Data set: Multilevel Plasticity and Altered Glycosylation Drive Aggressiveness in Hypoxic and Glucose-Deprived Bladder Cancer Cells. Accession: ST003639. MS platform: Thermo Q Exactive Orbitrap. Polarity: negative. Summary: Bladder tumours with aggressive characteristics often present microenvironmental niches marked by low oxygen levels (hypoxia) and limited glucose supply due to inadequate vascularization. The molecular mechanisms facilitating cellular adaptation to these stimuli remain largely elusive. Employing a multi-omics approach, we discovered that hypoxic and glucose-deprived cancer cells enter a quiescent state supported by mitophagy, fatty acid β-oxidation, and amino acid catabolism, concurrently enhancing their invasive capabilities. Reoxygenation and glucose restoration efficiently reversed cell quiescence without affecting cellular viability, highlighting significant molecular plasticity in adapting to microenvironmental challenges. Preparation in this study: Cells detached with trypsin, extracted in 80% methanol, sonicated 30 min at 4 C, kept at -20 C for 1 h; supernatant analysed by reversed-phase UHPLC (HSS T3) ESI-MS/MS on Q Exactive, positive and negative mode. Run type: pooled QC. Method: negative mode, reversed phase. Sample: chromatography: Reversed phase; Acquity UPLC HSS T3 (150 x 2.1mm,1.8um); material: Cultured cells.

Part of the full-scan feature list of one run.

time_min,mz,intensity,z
15.62,120.004,2.0e5,-
15.62,278.926,1.8e5,-
15.62,322.930,1.8e5,-
15.62,180.988,1.7e5,-
15.62,159.946,1.2e5,-
15.64,212.958,4.7e5,-
15.64,138.860,3.9e5,-
15.64,137.917,3.6e5,-
15.64,184.963,3.4e5,-
15.64,252.904,3.4e5,-
15.64,306.938,3.3e5,-
15.64,263.917,3.0e5,-
15.64,150.987,2.5e5,-
15.64,223.799,2.3e5,-
15.64,208.961,1.5e5,-
15.64,488.847,1.2e5,-
15.64,272.884,9.3e4,-
15.66,340.921,6.0e5,-
15.66,229.960,5.0e5,-
15.66,118.008,4.9e5,-
15.66,162.983,4.7e5,-
15.66,320.934,4.6e5,-
15.66,308.942,3.7e5,-
15.66,136.872,3.6e5,-
15.66,448.855,3.2e5,-
15.66,232.764,3.1e5,-
15.66,297.839,3.1e5,-
15.66,325.834,3.0e5,-
15.66,278.950,3.0e5,-
15.66,326.831,2.7e5,1
15.66,380.914,2.4e5,-
15.66,358.889,2.1e5,-
15.66,290.901,1.9e5,-
15.66,346.938,1.7e5,-
15.66,342.917,1.7e5,-
15.66,350.868,1.3e5,-
15.66,508.833,1.3e5,-
15.66,336.894,1.2e5,-
15.66,266.886,1.2e5,-
15.68,356.894,6.4e5,-
15.68,338.918,5.6e5,-
15.68,218.971,5.3e5,-
15.68,328.899,5.0e5,-
15.68,386.883,4.1e5,-
15.68,236.969,3.9e5,-
15.68,190.975,3.5e5,-
15.68,270.943,2.8e5,-
15.68,352.872,2.6e5,-
15.68,249.911,2.5e5,-
15.68,378.876,2.4e5,-
15.68,298.937,2.2e5,-
15.68,268.920,2.2e5,-
15.68,234.762,2.1e5,-
15.68,420.860,2.0e5,-
15.68,230.767,1.8e5,-
15.68,180.862,1.8e5,-
15.68,367.847,1.7e5,-
15.68,406.870,1.7e5,-
15.68,312.856,1.7e5,-
15.68,348.929,1.6e5,-
15.68,374.933,1.6e5,-
15.68,310.839,1.5e5,-
15.68,378.846,1.5e5,-
15.68,317.900,1.4e5,-
15.68,288.928,1.4e5,-
15.68,321.873,1.3e5,-
15.68,348.916,1.2e5,-
15.68,379.870,1.2e5,-
15.68,324.944,1.0e5,-
15.68,183.954,9.8e4,-
15.68,302.887,9.0e4,-
15.70,245.984,6.7e5,-
15.70,267.972,5.5e5,-
15.70,185.950,4.2e5,-
15.70,310.858,4.1e5,-
15.70,267.922,3.9e5,-
15.70,170.833,3.8e5,-
15.70,176.998,3.3e5,-
15.70,168.836,2.9e5,-
15.70,230.965,2.3e5,-
15.70,310.923,2.3e5,-
15.70,206.918,2.1e5,-
15.70,316.802,2.0e5,-
15.70,172.830,1.9e5,-
15.70,188.949,1.8e5,-
15.70,201.994,1.7e5,-
15.70,268.954,1.7e5,-
15.70,175.920,1.7e5,-
15.70,173.998,1.6e5,-
15.70,242.918,1.5e5,-
15.70,395.843,1.5e5,-
15.70,396.874,1.4e5,-
15.70,330.894,1.3e5,-
15.70,352.906,1.2e5,-
15.70,299.895,1.1e5,-
15.70,257.955,1.1e5,-
15.70,248.888,1.1e5,-
15.70,294.880,9.7e4,-
15.72,159.886,6.3e5,-
15.72,196.944,4.4e5,-
15.72,161.884,4.2e5,-
15.72,194.990,3.5e5,-
15.72,170.946,3.2e5,-
15.72,164.836,2.5e5,-
15.72,270.930,2.5e5,-
15.72,146.003,2.3e5,-
15.72,242.935,2.3e5,-
15.72,248.913,2.2e5,-
15.72,224.951,2.2e5,-
15.72,366.912,1.9e5,-
15.72,192.994,1.7e5,-
15.72,176.979,1.4e5,-
15.72,264.964,1.2e5,-
15.72,174.865,1.2e5,-
15.72,288.807,1.2e5,-
15.72,336.881,1.1e5,-
15.72,193.994,9.7e4,-
15.72,206.965,9.6e4,-
15.75,240.880,5.3e5,-
15.75,225.002,4.8e5,-
15.75,396.839,3.6e5,-
15.75,140.954,3.0e5,-
15.75,151.031,2.9e5,-
15.75,202.940,2.5e5,-
15.75,252.997,1.9e5,-
15.75,226.982,1.8e5,-
15.75,220.989,1.8e5,-
15.75,234.979,1.7e5,-
15.75,368.916,1.7e5,-
15.75,346.891,1.6e5,-
15.75,259.934,1.6e5,-
15.75,266.953,1.4e5,-
15.75,141.959,1.3e5,-
15.75,318.799,1.3e5,-
15.75,178.958,1.2e5,-
15.77,267.899,4.8e5,-
15.77,197.852,3.9e5,-
15.77,195.855,2.7e5,-
15.77,192.911,2.7e5,-
15.77,368.845,2.1e5,-
15.77,284.919,2.0e5,-
15.77,269.937,2.0e5,-
15.77,245.951,1.9e5,-
15.77,242.876,1.8e5,-
15.77,229.964,1.8e5,-
15.77,199.850,1.6e5,-
15.77,328.886,1.5e5,-
15.77,255.948,1.4e5,-
15.77,364.889,1.4e5,-
15.77,207.966,1.3e5,-
15.77,386.811,1.2e5,-
15.77,191.955,1.1e5,-
15.77,278.944,1.1e5,-
15.77,181.917,1.1e5,-
15.77,296.841,1.0e5,-
15.77,335.886,9.5e4,-
15.79,178.954,3.6e5,-
15.79,219.930,2.0e5,-
15.79,150.963,1.7e5,-
15.79,198.941,1.5e5,-
15.79,148.984,1.3e5,-
15.79,405.865,1.3e5,-
15.79,268.875,1.2e5,-
15.79,354.868,1.2e5,-
15.79,312.913,1.2e5,-
15.79,305.927,1.2e5,-
15.79,397.857,1.1e5,-
15.79,327.849,1.1e5,-
15.79,227.953,1.1e5,-
15.81,300.891,5.9e5,-
15.81,246.966,3.0e5,-
15.81,150.934,1.9e5,-
15.81,222.985,1.5e5,-
15.81,240.924,1.1e5,-
15.81,456.790,9.0e4,-
15.83,335.900,3.0e5,-
15.83,205.916,2.6e5,-
15.83,370.839,1.7e5,-
15.83,139.978,1.6e5,-
15.83,178.997,1.3e5,-
15.83,521.776,1.2e5,-
15.83,265.896,1.1e5,-
15.83,151.904,1.0e5,-
15.83,302.899,1.0e5,-
15.83,320.903,7.6e4,-
15.83,176.858,7.5e4,-
15.85,178.916,6.6e5,-
15.85,223.963,3.7e5,-
15.85,369.874,2.6e5,-
15.85,445.814,1.3e5,-
15.85,295.894,1.1e5,-
15.85,379.822,9.8e4,-
15.85,307.891,9.7e4,-
15.85,317.881,9.2e4,-
15.85,281.885,9.2e4,-
15.85,183.925,9.0e4,-
15.87,363.894,2.4e5,-
15.87,257.883,1.8e5,-
15.87,246.943,1.5e5,-
15.87,395.831,1.4e5,-
